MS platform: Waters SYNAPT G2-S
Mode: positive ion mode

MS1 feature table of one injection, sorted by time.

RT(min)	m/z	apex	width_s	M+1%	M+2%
2.15	213.111	2.2e3	16	-	-
2.21	177.112	3.0e3	34	-	-
2.21	180.102	2.3e3	53	-	-
2.21	205.085	2.1e3	41	-	-
2.21	151.112	1.8e3	41	-	-
2.35	133.065	4.5e3	25	-	-
2.35	221.117	4.5e3	17	-	-
2.35	193.086	3.7e3	29	-	-
2.35	301.116	3.5e3	25	-	-
2.35	187.110	3.4e3	32	-	-
2.35	155.086	2.6e3	36	-	-
2.35	469.202	2.0e3	32	-	-
2.43	165.091	4.4e3	29	-	-
2.43	309.131	4.3e3	25	-	-
2.43	342.137	3.6e3	25	33	-
2.43	183.101	3.4e3	41	-	-
2.43	179.107	3.1e3	25	-	-
2.43	132.102	2.5e3	17	-	-
2.43	137.096	1.9e3	57	-	-
2.43	229.105	1.8e3	24	-	-
2.43	209.153	1.7e3	25	-	-
2.43	139.075	1.1e3	37	-	-
2.49	423.124	3.0e3	25	-	-
2.49	441.173	1.8e3	37	-	-
2.49	227.125	1.8e3	32	-	-
2.49	233.117	1.2e3	73	-	-
2.49	251.091	1.0e3	45	-	-
2.49	161.133	9.6e2	44	-	-
2.57	107.086	4.3e3	15	-	-
2.57	121.102	4.3e3	15	-	-
2.57	263.089	3.8e3	25	-	-
2.57	345.151	3.4e3	12	-	-
2.57	365.121	2.4e3	44	-	-
2.57	371.130	2.1e3	37	-	-
2.57	429.172	1.9e3	36	-	-
2.57	379.172	1.9e3	32	-	-
2.57	195.100	1.8e3	25	-	-
2.57	331.135	1.7e3	37	-	-
2.57	305.099	1.2e3	24	-	-
2.57	255.120	1.2e3	15	-	-
2.63	193.122	4.4e3	20	-	-
2.63	405.114	4.2e3	29	-	-
2.63	332.075	3.9e3	29	-	-
2.63	231.101	3.5e3	15	-	-
2.63	311.146	2.9e3	32	-	-
2.63	277.107	2.9e3	33	-	-
2.63	161.096	2.7e3	20	-	-
2.63	346.130	2.1e3	29	-	-
2.63	353.157	2.1e3	57	-	-
2.63	339.177	1.2e3	130	-	-
2.63	260.092	1.2e3	15	-	-
2.63	141.018	1.1e3	20	-	-
2.63	109.102	1.1e3	103	-	-
2.63	281.135	9.6e2	37	-	-
2.69	374.126	3.0e3	29	-	-
2.69	253.106	2.7e3	45	-	-
2.69	201.164	1.9e3	20	-	-
2.69	211.095	1.9e3	25	-	-
2.69	207.138	1.8e3	37	-	-
2.77	453.207	3.4e3	57	-	-
2.77	267.104	1.8e3	13	-	-
2.77	489.193	1.6e3	24	-	-
2.77	163.112	1.2e3	53	-	-
2.83	307.115	3.8e3	25	-	-
2.83	197.080	3.4e3	21	-	-
2.91	293.146	3.9e3	20	-	-
2.91	109.065	3.2e3	21	-	-
2.91	235.096	1.5e3	28	-	-
2.91	208.102	8.7e2	24	-	-
2.97	173.096	4.2e3	17	-	-
2.97	166.086	3.4e3	17	-	-
2.97	425.141	3.2e3	17	-	-
2.97	111.081	2.1e3	24	-	-
2.97	132.080	1.3e3	40	-	-
2.97	328.175	1.0e3	20	-	-
2.97	307.151	8.7e2	65	-	-
3.05	123.080	3.9e3	15	-	-
3.05	253.143	3.5e3	20	-	-
3.05	287.146	2.3e3	20	-	-
3.05	311.183	1.7e3	15	-	-
3.05	279.120	1.4e3	69	-	-
3.05	471.181	1.3e3	28	-	-
3.05	332.152	1.3e3	44	-	-
3.05	455.224	9.7e2	37	-	-
3.05	126.972	7.4e2	57	-	-
3.05	414.268	7.3e2	42	-	-
3.05	195.138	7.1e2	20	-	-
3.05	136.932	6.6e2	40	-	-
3.05	115.965	5.0e2	37	-	-
3.11	302.141	3.1e3	17	-	-
3.11	243.121	2.4e3	15	-	-
3.11	235.132	2.4e3	20	-	-
3.11	269.150	2.2e3	28	-	-
3.11	388.231	1.9e3	33	-	-
3.11	217.122	1.3e3	20	-	-
3.11	245.077	1.0e3	37	-	-
3.11	153.067	6.4e2	42	-	-
3.17	265.142	4.1e3	20	-	-
3.17	263.089	3.0e3	20	-	-
3.17	323.146	1.0e3	37	-	-
3.25	407.130	3.4e3	24	-	-
3.25	188.070	3.0e3	37	-	-
3.25	173.133	3.0e3	17	-	-
3.25	219.138	2.4e3	17	-	-
3.25	249.147	9.8e2	69	-	-
3.25	144.992	5.9e2	52	-	-
3.25	203.143	5.2e2	33	-	-
3.30	149.060	4.1e3	25	-	-
3.30	307.115	3.6e3	17	-	-
3.30	273.167	2.4e3	20	-	-
3.30	231.101	2.4e3	21	-	-
3.30	351.143	2.3e3	13	-	-
3.30	229.141	1.7e3	25	-	-
3.38	165.091	3.7e3	20	-	-
3.38	291.120	2.8e3	17	-	-
3.38	169.122	2.5e3	25	-	-
3.38	123.117	2.4e3	20	-	-
3.38	383.168	2.0e3	20	-	-
3.44	429.186	3.7e3	24	-	-
3.44	263.128	3.2e3	21	-	-
3.44	233.153	1.7e3	17	-	-
3.44	409.145	1.4e3	37	-	-
3.44	215.143	1.2e3	20	-	-
3.44	431.188	1.1e3	32	-	-
3.44	445.166	1.1e3	37	-	-
3.44	314.139	9.4e2	25	-	-
3.44	159.957	7.8e2	65	-	-
3.44	273.112	7.3e2	33	-	-
3.52	447.197	2.5e3	20	-	-
3.52	195.912	2.0e3	24	-	-
3.52	469.176	2.0e3	20	-	-
3.52	309.167	1.9e3	32	-	-
3.52	140.069	1.7e3	54	-	-
3.52	330.136	1.7e3	20	-	-
3.52	247.094	1.6e3	53	-	-
3.52	321.167	1.5e3	66	-	-
3.52	190.933	9.8e2	28	-	-
3.52	427.229	9.7e2	29	-	-
3.52	221.153	7.3e2	93	-	-
3.52	173.079	6.7e2	57	-	-
3.58	450.175	2.5e3	20	-	-
3.58	130.050	2.4e3	17	-	-
3.58	626.207	2.3e3	16	-	-
3.58	301.144	2.0e3	45	-	-
3.58	411.233	1.0e3	37	-	-
3.58	139.988	8.9e2	62	-	-
3.64	471.218	4.4e3	16	-	-
3.64	333.131	4.4e3	20	-	-
3.64	419.101	2.4e3	16	-	-
3.64	301.073	1.9e3	20	-	-
3.64	401.140	1.8e3	29	-	-
3.64	394.196	1.7e3	20	-	-
3.64	199.075	1.6e3	17	-	-
3.64	429.173	1.6e3	24	-	-
3.64	849.238	1.5e3	17	-	-
3.64	376.023	1.4e3	25	-	-
3.64	363.177	7.2e2	57	-	-
3.72	152.062	4.2e3	17	-	-
3.72	304.157	4.2e3	24	-	-
3.72	116.060	4.1e3	25	-	-
3.72	209.132	3.8e3	29	-	-
3.72	142.077	3.7e3	25	-	-
3.72	241.122	3.3e3	29	-	-
3.72	168.081	2.5e3	13	-	-
3.72	307.115	2.4e3	20	-	-
3.72	195.081	2.4e3	29	-	-
3.72	303.089	2.4e3	34	-	-
3.72	169.065	2.3e3	34	-	-
3.72	209.153	2.3e3	29	-	-
3.72	185.133	2.2e3	24	-	-
3.72	319.062	1.7e3	17	-	-
3.72	153.055	1.4e3	37	-	-
3.72	349.072	1.1e3	29	-	-
3.72	636.186	6.5e2	29	-	-
3.78	313.162	4.2e3	20	-	-
3.78	223.095	3.3e3	17	-	-
3.78	229.085	2.7e3	22	-	-
3.78	421.114	2.6e3	29	-	-
3.78	103.054	2.1e3	36	-	-
3.78	172.976	1.6e3	99	-	-
3.86	131.049	3.8e3	20	-	-
3.86	455.165	2.0e3	37	-	-
3.86	831.266	1.5e3	37	-	-
3.86	455.086	1.3e3	49	-	-
3.92	512.105	2.4e3	25	-	-
3.92	167.086	2.2e3	37	-	-
3.92	179.054	1.6e3	37	-	-
3.92	173.133	1.3e3	66	-	-
3.92	152.986	9.4e2	37	-	-
4.00	211.111	4.2e3	16	-	-
4.00	153.069	4.0e3	20	-	-
4.00	229.122	4.0e3	20	-	-
4.00	142.077	3.8e3	16	-	-
4.00	127.054	3.7e3	16	-	-
4.00	168.081	3.2e3	16	-	-
4.00	154.077	2.9e3	29	-	-
4.00	219.117	2.7e3	25	-	-
4.00	201.049	2.5e3	29	-	-
4.00	217.123	1.7e3	32	-	-
4.00	277.052	1.6e3	37	-	-
